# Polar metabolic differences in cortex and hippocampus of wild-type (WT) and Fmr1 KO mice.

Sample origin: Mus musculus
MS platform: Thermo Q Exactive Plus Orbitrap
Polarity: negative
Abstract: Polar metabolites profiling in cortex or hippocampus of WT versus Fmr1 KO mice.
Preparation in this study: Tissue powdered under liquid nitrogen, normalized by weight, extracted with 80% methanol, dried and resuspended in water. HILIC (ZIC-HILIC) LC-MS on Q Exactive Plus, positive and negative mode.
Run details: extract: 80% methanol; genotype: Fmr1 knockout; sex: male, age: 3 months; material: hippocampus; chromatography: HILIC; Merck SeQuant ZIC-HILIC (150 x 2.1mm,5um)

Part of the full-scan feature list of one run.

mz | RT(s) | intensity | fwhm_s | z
488.151 | 477 | 3.7e4 | 10 | -
270.946 | 478 | 3.2e5 | 14 | -
80.915 | 478 | 2.7e5 | 10 | -
253.131 | 478 | 2.5e5 | 15 | 1
390.023 | 478 | 1.1e5 | 10 | -
388.025 | 478 | 1.1e5 | 7 | -
220.082 | 478 | 6.7e4 | 10 | -
98.060 | 478 | 6.1e4 | 14 | -
187.061 | 478 | 6.0e4 | 11 | -
261.055 | 478 | 5.8e4 | 11 | -
175.060 | 478 | 4.8e4 | 16 | -
103.002 | 478 | 4.4e4 | 6 | -
344.076 | 478 | 4.3e4 | 13 | -
221.066 | 478 | 4.0e4 | 17 | -
158.846 | 478 | 3.9e4 | 20 | -
134.035 | 478 | 3.1e4 | 6 | -
272.944 | 479 | 2.9e5 | 13 | -
117.018 | 479 | 2.8e5 | 23 | -
206.030 | 479 | 2.3e5 | 38 | -
83.012 | 479 | 2.1e5 | 33 | -
164.835 | 479 | 1.9e5 | 23 | -
487.148 | 479 | 1.8e5 | 10 | -
319.003 | 479 | 1.7e5 | 11 | -
134.894 | 479 | 1.5e5 | 23 | -
321.001 | 479 | 1.5e5 | 12 | -
293.076 | 479 | 1.5e5 | 14 | -
383.052 | 479 | 1.3e5 | 30 | -
149.044 | 479 | 1.2e5 | 21 | -
281.081 | 479 | 9.9e4 | 13 | -
209.030 | 479 | 5.9e4 | 16 | -
500.126 | 479 | 5.8e4 | 11 | -
439.090 | 479 | 5.3e4 | 14 | -
146.017 | 479 | 5.2e4 | 10 | -
136.891 | 479 | 5.1e4 | 20 | -
486.152 | 479 | 4.3e4 | 10 | -
188.100 | 479 | 4.0e4 | 11 | -
120.056 | 479 | 3.8e4 | 10 | -
136.050 | 479 | 3.7e4 | 6 | -
174.040 | 479 | 3.6e4 | 20 | -
404.015 | 480 | 2.0e5 | 17 | -
502.011 | 480 | 6.1e4 | 24 | -
344.092 | 480 | 6.1e4 | 17 | -
294.993 | 480 | 5.1e4 | 16 | -
428.110 | 480 | 4.9e4 | 21 | -
243.027 | 480 | 4.5e4 | 17 | -
96.968 | 481 | 3.1e5 | 4 | -
128.034 | 481 | 2.6e5 | 7 | -
78.917 | 481 | 2.4e5 | 19 | -
185.012 | 481 | 1.6e5 | 16 | -
229.000 | 481 | 1.5e5 | 20 | -
98.966 | 481 | 1.0e5 | 19 | -
227.008 | 481 | 8.3e4 | 15 | -
198.025 | 481 | 6.6e4 | 24 | -
244.023 | 481 | 4.9e4 | 17 | -
768.110 | 481 | 4.0e4 | 19 | -
725.162 | 481 | 3.9e4 | 6 | -
240.080 | 481 | 3.9e4 | 23 | -
498.111 | 481 | 3.7e4 | 11 | -
137.035 | 481 | 3.4e4 | 10 | -
144.066 | 481 | 3.0e4 | 10 | -
586.141 | 481 | 1.3e5 | 10 | 1
538.084 | 481 | 8.5e4 | 10 | -
134.864 | 482 | 1.6e5 | 26 | -
368.037 | 482 | 1.3e5 | 20 | -
536.067 | 482 | 7.4e4 | 10 | -
193.815 | 482 | 7.0e4 | 26 | -
450.030 | 482 | 4.7e4 | 17 | -
103.998 | 482 | 4.3e4 | 21 | -
119.053 | 482 | 4.0e4 | 10 | -
229.012 | 482 | 3.3e4 | 9 | -
318.076 | 482 | 3.4e4 | 18 | -
254.698 | 484 | 1.4e5 | 23 | -
349.063 | 484 | 9.0e4 | 22 | -
177.040 | 484 | 8.1e4 | 7 | -
362.102 | 484 | 7.9e4 | 30 | -
698.079 | 484 | 6.1e4 | 9 | -
264.074 | 484 | 4.9e4 | 11 | -
157.126 | 484 | 3.4e4 | 13 | -
226.048 | 484 | 2.5e5 | 20 | -
604.162 | 484 | 2.2e5 | 16 | 1
406.022 | 484 | 1.7e5 | 21 | -
346.021 | 484 | 8.6e4 | 23 | -
386.035 | 484 | 4.7e4 | 14 | -
653.140 | 484 | 3.4e4 | 7 | -
556.209 | 484 | 3.0e4 | 11 | -
132.867 | 485 | 2.9e5 | 30 | -
152.995 | 485 | 1.8e5 | 21 | -
88.036 | 485 | 1.5e5 | 7 | -
125.000 | 485 | 9.2e4 | 20 | -
406.011 | 485 | 8.0e4 | 14 | -
130.050 | 485 | 7.6e4 | 6 | -
77.015 | 485 | 7.1e4 | 14 | -
213.016 | 485 | 6.5e4 | 19 | -
715.102 | 485 | 6.2e4 | 24 | -
110.071 | 485 | 5.5e4 | 10 | -
372.053 | 485 | 5.5e4 | 17 | -
88.047 | 485 | 4.5e4 | 7 | -
232.082 | 485 | 4.3e4 | 19 | -
88.030 | 485 | 4.0e4 | 6 | -
241.072 | 485 | 3.7e4 | 13 | -
277.058 | 485 | 3.2e4 | 15 | -
576.031 | 485 | 9.8e4 | 10 | -
345.843 | 485 | 6.1e4 | 12 | -
578.028 | 485 | 3.1e4 | 11 | -
202.071 | 486 | 3.1e5 | 24 | -
211.001 | 486 | 1.9e5 | 23 | -
168.035 | 486 | 1.8e5 | 13 | -
257.099 | 486 | 1.4e5 | 18 | -
201.801 | 486 | 1.3e5 | 24 | -
86.514 | 486 | 1.2e5 | 26 | -
136.862 | 486 | 8.1e4 | 26 | -
346.267 | 486 | 7.3e4 | 11 | -
93.044 | 486 | 5.9e4 | 18 | -
167.011 | 486 | 5.1e4 | 16 | -
192.990 | 486 | 4.7e4 | 13 | -
317.112 | 486 | 3.8e4 | 20 | -
423.141 | 486 | 3.0e4 | 9 | -
425.036 | 487 | 1.2e5 | 23 | -
554.212 | 487 | 1.0e5 | 7 | -
275.046 | 487 | 3.4e4 | 7 | -
134.046 | 488 | 3.2e5 | 9 | -
90.026 | 488 | 3.2e5 | 40 | -
88.036 | 488 | 2.2e5 | 6 | -
188.020 | 488 | 1.2e5 | 14 | -
389.169 | 488 | 6.6e4 | 13 | -
145.002 | 488 | 5.8e4 | 23 | -
168.042 | 488 | 5.2e4 | 16 | -
232.102 | 488 | 5.1e4 | 16 | -
365.052 | 488 | 3.9e4 | 17 | -
299.105 | 488 | 3.1e4 | 13 | -
173.081 | 489 | 1.7e5 | 52 | -
159.065 | 489 | 1.5e5 | 28 | -
190.017 | 489 | 5.3e4 | 6 | -
186.019 | 489 | 5.3e4 | 13 | -
110.999 | 489 | 4.2e4 | 11 | -
230.019 | 489 | 4.1e4 | 18 | -
74.992 | 489 | 3.6e4 | 9 | -
256.102 | 489 | 3.1e4 | 6 | -
186.114 | 489 | 3.0e4 | 10 | -
302.100 | 490 | 2.5e5 | 26 | -
428.178 | 490 | 3.5e4 | 7 | -
690.317 | 491 | 6.3e4 | 10 | 1
127.075 | 491 | 5.3e4 | 31 | -
125.096 | 491 | 5.0e4 | 11 | -
203.075 | 491 | 4.1e4 | 11 | -
608.195 | 491 | 2.4e5 | 15 | 1
663.106 | 491 | 2.1e5 | 26 | -
297.108 | 491 | 1.0e5 | 10 | -
559.248 | 491 | 7.0e4 | 9 | 1
152.043 | 492 | 2.6e5 | 16 | -
477.125 | 492 | 2.5e5 | 16 | 1
341.150 | 492 | 8.6e4 | 12 | -
170.041 | 492 | 7.3e4 | 17 | -
739.265 | 492 | 6.2e4 | 16 | -
414.171 | 492 | 6.1e4 | 9 | -
358.415 | 492 | 5.6e4 | 7 | -
649.303 | 492 | 4.7e4 | 10 | 1
168.017 | 492 | 4.2e4 | 10 | -
142.050 | 492 | 3.7e4 | 13 | -
518.235 | 492 | 3.6e4 | 9 | -
500.111 | 492 | 3.5e4 | 14 | -
558.064 | 492 | 8.0e4 | 14 | 1
134.046 | 494 | 3.0e5 | 9 | -
187.097 | 494 | 3.0e5 | 43 | -
97.027 | 494 | 1.4e5 | 16 | -
78.965 | 494 | 4.3e4 | 17 | -
113.059 | 494 | 4.1e4 | 7 | -
152.031 | 494 | 3.9e4 | 6 | -
96.008 | 494 | 3.8e4 | 6 | -
262.226 | 494 | 3.5e4 | 17 | -
499.108 | 494 | 2.5e5 | 14 | -
654.340 | 494 | 6.2e4 | 9 | 1
299.088 | 494 | 5.5e4 | 9 | -
231.098 | 495 | 3.3e5 | 22 | -
115.075 | 495 | 3.1e5 | 24 | -
128.053 | 495 | 2.7e5 | 6 | -
131.058 | 495 | 1.7e5 | 16 | -
88.065 | 495 | 1.2e5 | 13 | -
209.989 | 495 | 1.1e5 | 30 | -
392.201 | 495 | 1.1e5 | 9 | 1
175.115 | 495 | 4.1e4 | 14 | -
206.163 | 495 | 3.6e4 | 16 | -
541.058 | 495 | 2.4e5 | 27 | -
523.271 | 495 | 6.3e4 | 7 | -
402.165 | 496 | 2.8e5 | 11 | 1
116.070 | 496 | 2.7e5 | 26 | -
124.987 | 496 | 2.2e5 | 36 | -
89.036 | 496 | 1.7e5 | 14 | -
284.089 | 496 | 1.6e5 | 20 | -
130.050 | 496 | 1.0e5 | 13 | -
794.175 | 496 | 1.0e5 | 20 | -
132.065 | 496 | 7.9e4 | 16 | -
145.086 | 496 | 7.3e4 | 10 | -
429.170 | 496 | 6.5e4 | 10 | 1
338.092 | 496 | 5.0e4 | 10 | -
130.013 | 496 | 4.9e4 | 6 | -
266.070 | 496 | 4.0e4 | 16 | -
169.122 | 496 | 3.1e4 | 6 | -
276.131 | 497 | 1.1e5 | 8 | -
345.847 | 497 | 5.7e4 | 7 | -
538.270 | 497 | 3.9e4 | 7 | -
299.099 | 497 | 3.5e4 | 10 | -
181.028 | 498 | 3.0e5 | 14 | -
145.078 | 498 | 2.0e5 | 11 | -
145.004 | 498 | 1.8e5 | 7 | -
145.041 | 498 | 1.3e5 | 4 | -
145.049 | 498 | 1.2e5 | 10 | -
215.114 | 498 | 1.2e5 | 20 | -
173.045 | 498 | 7.6e4 | 16 | -
304.078 | 498 | 7.4e4 | 10 | -
187.108 | 498 | 7.1e4 | 17 | -
245.043 | 498 | 6.5e4 | 6 | -
201.113 | 498 | 5.3e4 | 24 | -
135.044 | 498 | 4.8e4 | 17 | -
299.117 | 498 | 4.4e4 | 10 | 1
172.957 | 498 | 3.9e4 | 9 | -
346.270 | 498 | 3.6e4 | 5 | -
346.015 | 498 | 6.2e4 | 16 | -
669.340 | 498 | 4.6e4 | 8 | -
78.958 | 499 | 2.2e5 | 6 | -
96.968 | 499 | 1.0e5 | 6 | -
219.070 | 499 | 9.1e4 | 10 | -
385.146 | 499 | 8.1e4 | 9 | 1
102.018 | 499 | 7.5e4 | 18 | -
259.057 | 499 | 5.7e4 | 11 | -
303.103 | 499 | 5.3e4 | 9 | -
407.201 | 499 | 4.9e4 | 10 | -
346.260 | 499 | 4.2e4 | 5 | -
307.067 | 499 | 3.6e4 | 4 | -
435.173 | 499 | 3.5e4 | 20 | -
316.115 | 499 | 3.0e4 | 16 | -
542.059 | 499 | 5.6e4 | 29 | -
356.051 | 499 | 4.5e4 | 16 | -
299.025 | 499 | 4.1e4 | 11 | -
121.040 | 501 | 2.9e5 | 291 | -
98.023 | 501 | 2.1e5 | 23 | -
107.024 | 501 | 1.6e5 | 8 | -
277.059 | 501 | 1.4e5 | 7 | -
171.066 | 501 | 1.2e5 | 6 | -
86.023 | 501 | 1.0e5 | 11 | -
99.055 | 501 | 1.0e5 | 11 | -
146.024 | 501 | 9.9e4 | 378 | -
364.091 | 501 | 9.9e4 | 8 | -
275.089 | 501 | 7.8e4 | 11 | -
123.055 | 501 | 7.8e4 | 6 | -
378.105 | 501 | 7.0e4 | 12 | -
302.055 | 501 | 5.6e4 | 10 | -
126.055 | 501 | 4.9e4 | 10 | -
314.088 | 501 | 4.8e4 | 13 | -
423.115 | 501 | 4.2e4 | 8 | -
317.285 | 501 | 3.5e4 | 21 | -
223.028 | 501 | 3.3e4 | 11 | -
294.029 | 501 | 3.3e4 | 16 | -
333.050 | 502 | 3.0e5 | 10 | 1
84.044 | 502 | 2.1e5 | 14 | -
493.053 | 502 | 1.4e5 | 7 | 1
514.108 | 502 | 9.8e4 | 11 | 1
291.131 | 502 | 8.9e4 | 11 | -
444.170 | 502 | 8.0e4 | 7 | -
336.105 | 502 | 7.0e4 | 12 | -
220.146 | 502 | 5.7e4 | 4 | -
294.993 | 502 | 4.3e4 | 4 | -
242.220 | 502 | 3.2e4 | 38 | -
602.142 | 502 | 3.1e4 | 6 | -
507.150 | 502 | 3.1e4 | 8 | -
459.170 | 502 | 4.3e4 | 8 | -
473.077 | 502 | 4.2e4 | 9 | -
346.266 | 502 | 3.6e4 | 4 | -
82.028 | 503 | 2.1e5 | 18 | -
365.135 | 503 | 1.5e5 | 17 | -
298.024 | 503 | 1.2e5 | 10 | -
490.150 | 503 | 6.5e4 | 14 | -
511.161 | 503 | 6.5e4 | 6 | -
232.065 | 503 | 5.5e4 | 10 | -
329.087 | 503 | 5.3e4 | 7 | -
247.039 | 503 | 4.8e4 | 8 | -
333.059 | 503 | 4.7e4 | 4 | -
103.058 | 503 | 4.7e4 | 14 | -
122.032 | 503 | 4.5e4 | 6 | -
113.047 | 503 | 3.8e4 | 14 | -
356.149 | 503 | 3.7e4 | 14 | -
427.114 | 504 | 9.2e4 | 10 | 1
243.062 | 504 | 6.8e4 | 7 | -
380.092 | 504 | 4.3e4 | 7 | -
285.022 | 504 | 3.6e4 | 10 | -
261.073 | 505 | 2.6e5 | 10 | 1
316.034 | 505 | 2.2e5 | 8 | -
145.117 | 505 | 2.2e5 | 11 | -
145.044 | 505 | 2.0e5 | 7 | -
124.014 | 505 | 1.5e5 | 6 | -
123.996 | 505 | 1.2e5 | 7 | -
204.051 | 505 | 1.1e5 | 23 | -
653.140 | 505 | 1.1e5 | 9 | 1
143.070 | 505 | 9.5e4 | 203 | -
381.110 | 505 | 7.9e4 | 14 | -
97.039 | 505 | 7.8e4 | 16 | -
267.233 | 505 | 5.8e4 | 6 | -
183.017 | 505 | 5.2e4 | 6 | -
636.175 | 505 | 4.1e4 | 6 | -
227.165 | 505 | 3.2e4 | 7 | -
327.309 | 505 | 3.2e4 | 23 | -
74.991 | 505 | 3.1e4 | 8 | -
249.149 | 505 | 3.0e4 | 30 | -
596.085 | 505 | 6.7e4 | 8 | 1
313.101 | 505 | 5.8e4 | 11 | 1
417.061 | 505 | 5.8e4 | 13 | -
454.094 | 505 | 3.9e4 | 7 | -
99.044 | 506 | 1.6e5 | 23 | -
189.003 | 506 | 1.4e5 | 13 | -
787.118 | 506 | 1.3e5 | 10 | -
145.072 | 506 | 1.2e5 | 6 | -
156.066 | 506 | 9.0e4 | 11 | -
168.014 | 506 | 8.8e4 | 13 | -
249.055 | 506 | 6.6e4 | 13 | -
438.115 | 506 | 6.0e4 | 10 | -
329.079 | 506 | 5.9e4 | 8 | -
77.968 | 506 | 5.7e4 | 6 | -
308.032 | 506 | 5.4e4 | 11 | -
356.976 | 506 | 5.3e4 | 8 | -
169.097 | 506 | 4.9e4 | 7 | -
522.088 | 506 | 2.2e5 | 9 | 1
505.107 | 506 | 9.8e4 | 7 | -
423.095 | 506 | 7.8e4 | 8 | -
373.057 | 506 | 3.3e4 | 8 | -
253.002 | 508 | 2.6e5 | 12 | -
374.053 | 508 | 1.1e5 | 7 | -
630.121 | 508 | 9.1e4 | 8 | 1
96.008 | 508 | 5.6e4 | 11 | -
285.073 | 508 | 4.7e4 | 16 | -
393.048 | 508 | 4.5e4 | 23 | -
314.067 | 508 | 4.0e4 | 6 | -
220.178 | 508 | 3.9e4 | 4 | -
363.074 | 508 | 3.6e4 | 3 | -
357.027 | 508 | 9.4e4 | 8 | -
379.069 | 509 | 3.0e5 | 9 | 1
375.037 | 509 | 2.6e5 | 18 | -
123.997 | 509 | 2.3e5 | 13 | -
80.964 | 509 | 1.9e5 | 23 | -
234.991 | 509 | 1.8e5 | 8 | -
145.004 | 509 | 1.3e5 | 10 | -
200.024 | 509 | 7.5e4 | 11 | -
362.050 | 509 | 7.5e4 | 13 | -
319.048 | 509 | 5.0e4 | 6 | -
356.030 | 509 | 3.9e4 | 7 | -
627.065 | 509 | 3.8e4 | 4 | -
578.088 | 509 | 3.2e4 | 7 | -
378.072 | 509 | 8.0e4 | 10 | -
390.048 | 509 | 5.8e4 | 11 | -
220.146 | 509 | 4.7e4 | 6 | -
123.995 | 510 | 3.3e5 | 6 | -
749.082 | 510 | 1.9e5 | 11 | -
175.007 | 510 | 1.6e5 | 10 | -
150.022 | 510 | 1.3e5 | 8 | -
113.034 | 510 | 1.1e5 | 21 | -
102.018 | 510 | 9.7e4 | 10 | -
367.052 | 510 | 9.6e4 | 13 | -
97.149 | 510 | 8.2e4 | 18 | -
335.095 | 510 | 7.4e4 | 20 | -
292.046 | 510 | 5.8e4 | 12 | -
107.049 | 510 | 5.7e4 | 6 | -
86.023 | 510 | 5.2e4 | 6 | -
306.131 | 510 | 4.7e4 | 4 | -
280.001 | 510 | 4.2e4 | 4 | -
453.060 | 510 | 4.2e4 | 3 | -
273.042 | 511 | 6.5e4 | 7 | -
175.034 | 512 | 3.0e5 | 14 | -
270.077 | 512 | 1.0e5 | 7 | -
163.999 | 512 | 9.7e4 | 16 | -
874.095 | 512 | 9.4e4 | 6 | -
112.985 | 512 | 6.8e4 | 16 | -
411.984 | 512 | 6.5e4 | 11 | -
681.121 | 512 | 6.3e4 | 11 | -
385.063 | 512 | 4.3e4 | 6 | -
250.145 | 512 | 4.2e4 | 4 | -
301.966 | 512 | 4.2e4 | 13 | -
295.228 | 512 | 3.4e4 | 18 | -
81.952 | 513 | 3.3e5 | 18 | -
167.996 | 513 | 2.4e5 | 14 | -
437.020 | 513 | 1.4e5 | 17 | 1
278.002 | 513 | 8.0e4 | 17 | -
286.978 | 513 | 8.0e4 | 19 | -
273.000 | 513 | 7.5e4 | 9 | -
543.041 | 513 | 5.9e4 | 10 | -
376.042 | 513 | 5.5e4 | 14 | -
289.002 | 513 | 5.1e4 | 4 | -
345.064 | 513 | 4.7e4 | 7 | -
366.139 | 513 | 3.3e4 | 20 | -
556.106 | 514 | 6.4e4 | 16 | -
436.023 | 514 | 3.4e4 | 16 | -
374.037 | 515 | 2.4e5 | 10 | -
127.002 | 515 | 1.9e5 | 11 | -
375.002 | 515 | 1.1e5 | 11 | 1
521.034 | 515 | 9.2e4 | 14 | -
128.006 | 515 | 7.8e4 | 6 | -
163.986 | 515 | 6.4e4 | 6 | -
393.013 | 515 | 5.4e4 | 4 | -
322.021 | 515 | 1.1e5 | 14 | -
373.021 | 515 | 3.4e4 | 13 | -
376.031 | 515 | 3.3e4 | 10 | -
447.023 | 515 | 3.0e4 | 10 | -
